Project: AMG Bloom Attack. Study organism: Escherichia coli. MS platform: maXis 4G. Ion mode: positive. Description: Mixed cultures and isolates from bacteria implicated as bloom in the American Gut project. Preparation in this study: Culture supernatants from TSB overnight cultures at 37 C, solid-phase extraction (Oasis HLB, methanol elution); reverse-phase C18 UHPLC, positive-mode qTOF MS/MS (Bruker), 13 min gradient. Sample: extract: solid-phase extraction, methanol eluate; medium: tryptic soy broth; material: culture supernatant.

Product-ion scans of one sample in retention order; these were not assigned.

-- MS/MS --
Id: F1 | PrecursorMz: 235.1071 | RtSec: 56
m/z        intensity
86.097     46
91.054     54
103.053    121
110.069    114
120.080    1000
121.084    77
162.093    96
189.103    47
207.113    403
235.109    765

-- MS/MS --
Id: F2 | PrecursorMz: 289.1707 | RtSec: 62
m/z        intensity
84.079     1000
129.102    555
136.075    883
146.058    250
181.133    301
182.080    260
188.069    509
205.097    379
279.132    437
281.198    255

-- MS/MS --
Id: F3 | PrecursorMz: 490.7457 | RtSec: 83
m/z        intensity
110.070    101
116.069    134
120.079    75
136.075    92
244.128    96
245.128    72
341.181    72
360.687    1000
361.190    388
361.689    86

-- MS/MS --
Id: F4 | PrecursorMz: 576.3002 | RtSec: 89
m/z        intensity
110.070    204
155.092    123
217.118    254
266.124    202
314.170    1000
315.174    164
419.719    278
420.221    157
468.245    163
576.299    649

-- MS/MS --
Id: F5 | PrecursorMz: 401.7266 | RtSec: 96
m/z        intensity
84.079     340
110.070    221
129.102    176
136.074    346
147.076    232
244.129    1000
244.163    207
299.210    177
338.847    767
339.180    190

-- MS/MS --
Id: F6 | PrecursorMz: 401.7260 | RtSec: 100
m/z        intensity
84.079     287
129.101    154
130.048    102
136.075    250
147.076    296
227.103    110
244.128    1000
299.206    261
338.847    199
396.260    102

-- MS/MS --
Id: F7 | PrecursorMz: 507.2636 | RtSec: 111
m/z        intensity
84.079     48
110.070    384
129.100    70
169.095    52
227.113    149
244.164    251
266.160    56
419.205    93
437.202    67
507.264    1000

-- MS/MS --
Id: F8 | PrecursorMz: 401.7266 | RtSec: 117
m/z        intensity
84.079     332
129.101    124
136.075    172
147.075    291
227.102    155
244.129    1000
245.131    116
299.208    221
338.846    120
396.262    109

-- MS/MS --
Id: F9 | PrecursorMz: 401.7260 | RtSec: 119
m/z        intensity
84.079     399
129.101    222
130.049    141
136.074    285
147.075    315
227.102    168
244.129    1000
245.129    109
299.207    286
396.260    123

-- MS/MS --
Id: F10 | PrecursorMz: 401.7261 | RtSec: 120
m/z        intensity
84.079     364
129.101    155
130.049    125
136.074    268
147.076    302
227.102    165
244.129    1000
261.122    99
299.207    227
396.261    122

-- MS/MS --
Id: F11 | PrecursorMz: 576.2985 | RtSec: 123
m/z        intensity
110.070    485
120.079    303
217.119    441
245.128    292
266.124    314
314.170    1000
331.160    302
419.719    284
428.213    395
576.295    710

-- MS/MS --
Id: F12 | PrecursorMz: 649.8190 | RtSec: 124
m/z        intensity
217.118    507
221.103    225
235.118    193
285.103    225
314.171    1000
315.174    163
413.159    190
493.237    194
541.763    145
649.820    765

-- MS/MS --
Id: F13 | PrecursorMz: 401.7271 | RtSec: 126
m/z        intensity
84.080     280
129.101    133
136.075    193
147.076    256
227.103    146
244.129    1000
245.132    112
261.124    87
299.208    214
396.261    109

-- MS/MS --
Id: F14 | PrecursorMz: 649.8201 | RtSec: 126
m/z        intensity
217.118    422
221.102    232
235.119    151
285.102    206
314.171    1000
315.174    168
413.161    160
493.238    199
541.763    117
649.820    943

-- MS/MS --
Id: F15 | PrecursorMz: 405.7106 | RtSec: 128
m/z        intensity
91.053     75
129.101    100
136.075    1000
137.078    95
147.043    111
147.075    111
181.096    143
244.129    449
391.197    82
405.711    77

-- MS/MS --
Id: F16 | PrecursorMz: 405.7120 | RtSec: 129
m/z        intensity
91.053     84
120.080    115
129.102    121
136.075    1000
137.078    94
147.043    122
147.076    104
181.097    162
244.130    418
391.198    91

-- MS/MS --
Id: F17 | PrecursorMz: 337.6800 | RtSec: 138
m/z        intensity
130.049    153
136.075    142
143.117    800
147.076    199
171.112    183
227.103    95
233.129    180
244.129    1000
245.132    111
261.124    150

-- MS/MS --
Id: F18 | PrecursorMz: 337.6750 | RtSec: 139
m/z        intensity
86.094     320
120.078    238
129.101    177
136.073    161
143.115    768
147.074    201
171.110    262
233.127    201
244.126    1000
245.125    156

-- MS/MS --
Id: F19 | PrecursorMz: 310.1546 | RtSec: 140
m/z        intensity
84.076     182
104.047    806
120.075    188
129.096    132
130.079    123
147.107    151
217.124    174
244.156    1000
245.124    128
245.136    137

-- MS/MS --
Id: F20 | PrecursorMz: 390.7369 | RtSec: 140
m/z        intensity
84.076     415
129.096    133
130.043    104
147.070    232
183.141    167
211.136    97
227.094    110
244.119    1000
245.123    129
341.240    138

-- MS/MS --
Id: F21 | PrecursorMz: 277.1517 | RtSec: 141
m/z        intensity
84.037     520
86.089     656
130.040    416
136.066    204
147.066    200
169.120    288
183.137    327
211.129    1000
227.086    325
244.113    639

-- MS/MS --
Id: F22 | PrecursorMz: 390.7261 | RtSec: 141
m/z        intensity
84.074     496
86.089     171
129.092    215
130.040    124
147.065    269
183.136    163
227.088    113
244.112    1000
245.114    135
341.231    165

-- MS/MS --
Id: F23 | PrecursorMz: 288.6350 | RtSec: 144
m/z        intensity
86.082     225
110.053    1000
111.056    59
116.052    683
161.084    44
178.106    286
223.121    387
224.123    45
251.112    410
252.114    64

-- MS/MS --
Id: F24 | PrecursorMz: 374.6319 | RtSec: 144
m/z        intensity
84.067     140
116.052    227
120.061    112
147.090    210
167.056    714
185.063    374
217.101    186
233.061    431
244.128    1000
245.115    117

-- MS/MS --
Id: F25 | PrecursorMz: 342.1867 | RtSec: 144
m/z        intensity
86.082     129
183.121    84
211.111    110
229.120    1000
230.122    117
342.187    221

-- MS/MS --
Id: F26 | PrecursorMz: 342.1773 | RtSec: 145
m/z        intensity
86.079     179
183.115    147
211.106    143
229.113    1000
230.116    103
342.176    241

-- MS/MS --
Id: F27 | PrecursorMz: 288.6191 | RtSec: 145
m/z        intensity
86.077     263
110.047    1000
111.050    63
116.045    793
117.048    52
178.097    256
223.109    395
224.111    51
251.098    494
252.102    81

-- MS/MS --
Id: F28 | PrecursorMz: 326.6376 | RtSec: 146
m/z        intensity
86.077     337
130.022    141
147.045    222
169.098    240
185.126    428
197.087    150
213.115    187
227.056    144
244.079    1000
310.149    147

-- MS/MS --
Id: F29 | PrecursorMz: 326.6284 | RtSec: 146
m/z        intensity
86.075     336
130.019    150
147.041    228
169.093    211
185.121    432
197.082    157
213.109    197
227.049    160
244.072    1000
310.140    142

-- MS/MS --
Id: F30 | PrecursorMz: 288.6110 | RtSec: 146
m/z        intensity
86.075     244
110.044    1000
111.046    53
116.042    767
161.071    46
178.092    262
223.102    368
224.106    49
251.091    446
252.094    53

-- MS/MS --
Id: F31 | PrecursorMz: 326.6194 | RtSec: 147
m/z        intensity
86.072     396
128.072    228
147.037    200
169.089    226
185.116    402
197.076    130
213.104    160
227.043    140
244.065    1000
310.131    143

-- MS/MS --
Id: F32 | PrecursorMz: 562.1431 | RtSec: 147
m/z        intensity
104.024    104
130.051    78
175.061    55
185.043    103
203.049    65
229.094    1000
230.097    123
316.050    89
360.100    151
562.143    45

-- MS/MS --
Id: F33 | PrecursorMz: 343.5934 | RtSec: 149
m/z        intensity
112.050    195
120.042    119
127.045    158
142.051    310
156.045    170
169.054    270
186.076    202
197.040    115
214.061    418
229.082    1000

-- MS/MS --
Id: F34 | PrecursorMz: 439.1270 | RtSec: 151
m/z        intensity
86.063     242
98.022     65
126.008    70
183.080    317
211.064    662
229.068    693
230.071    70
326.085    1000
327.087    141
439.127    331

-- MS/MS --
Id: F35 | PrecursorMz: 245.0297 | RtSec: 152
m/z        intensity
98.020     53
120.031    343
121.035    33
130.996    27
153.004    50
154.011    408
155.013    29
172.044    50
217.046    110
245.029    1000

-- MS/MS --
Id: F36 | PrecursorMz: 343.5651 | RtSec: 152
m/z        intensity
86.060     280
112.041    178
116.023    328
120.031    150
142.039    304
156.031    198
186.060    144
214.043    365
229.063    1000
230.066    138

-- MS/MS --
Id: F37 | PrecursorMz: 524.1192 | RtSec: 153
m/z        intensity
86.058     125
116.019    273
169.060    740
185.085    242
197.043    942
213.067    223
310.079    397
312.058    1000
313.060    155
409.105    325

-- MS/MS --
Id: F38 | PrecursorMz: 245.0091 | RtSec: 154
m/z        intensity
98.011     89
120.021    445
121.024    43
152.991    28
153.998    302
155.000    22
172.028    49
217.028    84
245.009    1000

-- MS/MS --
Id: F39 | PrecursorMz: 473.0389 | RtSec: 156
m/z        intensity
120.019    60
217.025    156
229.040    1000
230.042    113
245.005    128
376.035    66
473.039    78

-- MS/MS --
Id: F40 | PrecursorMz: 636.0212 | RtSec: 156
m/z        intensity
116.011    128
120.020    269
136.007    184
233.011    474
260.992    558
278.994    107
358.034    137
375.998    1000
377.001    210
521.014    107

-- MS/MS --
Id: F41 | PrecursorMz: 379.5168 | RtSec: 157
m/z        intensity
102.002    490
118.025    1000
120.019    358
143.045    637
171.026    506
217.024    787
226.988    621
245.005    733
268.030    473
344.009    846

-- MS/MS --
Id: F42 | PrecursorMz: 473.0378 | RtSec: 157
m/z        intensity
120.019    92
217.024    154
229.039    1000
230.042    123
245.005    133
376.034    80
473.037    99

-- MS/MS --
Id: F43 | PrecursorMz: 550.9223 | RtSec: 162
m/z        intensity
136.107    240
155.117    166
213.137    96
217.184    136
230.168    1000
231.169    121
235.199    165
263.201    108
337.303    117
365.304    200

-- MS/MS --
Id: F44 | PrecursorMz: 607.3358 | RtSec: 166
m/z        intensity
136.074    132
155.082    89
185.165    99
213.159    99
217.133    82
230.114    1000
231.117    90
337.224    72
365.217    91
594.330    75

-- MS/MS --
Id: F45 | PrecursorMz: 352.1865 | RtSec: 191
m/z        intensity
123.053    127
179.117    548
207.108    45
235.107    1000
236.110    147
352.187    532

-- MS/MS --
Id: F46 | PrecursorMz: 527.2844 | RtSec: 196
m/z        intensity
86.095     40
172.074    86
200.070    1000
201.071    95
229.153    258
271.143    382
272.147    54
299.138    398
300.144    101

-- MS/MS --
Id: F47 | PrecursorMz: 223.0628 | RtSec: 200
m/z        intensity
109.048    174
125.069    261
133.044    181
149.108    261
169.034    283
191.001    602
195.096    217
198.982    210
207.031    761
209.011    1000

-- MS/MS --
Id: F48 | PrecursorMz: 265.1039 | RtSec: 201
m/z        intensity
108.083    95
120.076    101
137.070    187
163.077    104
166.087    172
181.048    89
223.181    150
225.045    83
247.154    107
265.106    1000

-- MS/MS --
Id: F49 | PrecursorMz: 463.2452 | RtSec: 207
m/z        intensity
107.051    158
120.080    781
193.097    1000
215.136    292
229.157    645
271.147    216
279.170    235
299.137    760
300.144    344
399.210    183

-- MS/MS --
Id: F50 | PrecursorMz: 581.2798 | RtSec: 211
m/z        intensity
215.132    51
229.152    77
245.116    49
275.120    81
395.702    53
425.202    46
522.738    68
531.743    207
532.246    159
581.281    1000

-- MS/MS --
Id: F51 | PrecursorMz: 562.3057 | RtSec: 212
m/z        intensity
116.072    255
171.147    238
197.130    270
199.107    328
217.135    248
221.159    297
249.160    1000
295.164    326
312.191    535
344.182    364

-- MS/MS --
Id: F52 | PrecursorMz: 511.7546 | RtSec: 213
m/z        intensity
185.017    67
189.007    54
219.018    65
279.039    173
280.064    62
481.083    102
491.241    108
500.246    1000
500.746    331
501.242    131

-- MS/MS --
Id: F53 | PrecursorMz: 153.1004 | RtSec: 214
m/z        intensity
93.034     89
118.002    92
120.065    102
121.030    92
122.084    99
123.086    273
133.029    92
135.089    553
136.095    109
153.100    1000

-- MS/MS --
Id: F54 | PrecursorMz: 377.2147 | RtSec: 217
m/z        intensity
120.082    683
148.076    1000
166.084    480
184.075    300
192.074    326
242.077    639
287.152    573
315.149    392
365.155    440
377.217    943

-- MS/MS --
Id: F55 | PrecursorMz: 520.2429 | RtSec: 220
m/z        intensity
86.092     51
223.084    60
229.156    110
249.164    85
267.109    52
418.143    50
463.700    391
464.205    250
485.241    52
520.243    1000

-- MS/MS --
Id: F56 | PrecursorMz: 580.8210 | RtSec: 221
m/z        intensity
120.080    83
179.155    130
207.152    146
208.150    109
227.104    71
235.144    1000
236.148    179
342.178    105
344.182    242
455.267    83

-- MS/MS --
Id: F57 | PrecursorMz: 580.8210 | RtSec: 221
m/z        intensity
118.084    59
179.152    66
207.149    331
208.148    113
227.102    84
235.142    1000
236.145    125
342.185    81
344.180    207
455.265    66

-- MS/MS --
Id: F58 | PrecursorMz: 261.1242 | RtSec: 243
m/z        intensity
136.060    216
136.075    386
147.028    125
149.095    154
157.135    174
202.077    133
217.105    129
224.154    145
254.150    154
261.127    1000

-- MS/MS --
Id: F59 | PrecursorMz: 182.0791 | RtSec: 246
m/z        intensity
123.081    101
125.033    110
126.054    104
140.070    126
149.012    107
153.142    196
155.117    360
163.089    202
164.062    155
182.082    1000

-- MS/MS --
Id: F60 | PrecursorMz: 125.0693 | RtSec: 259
m/z        intensity
81.069     46
84.958     139
102.967    80
110.010    135
110.035    131
120.981    97
125.068    1000
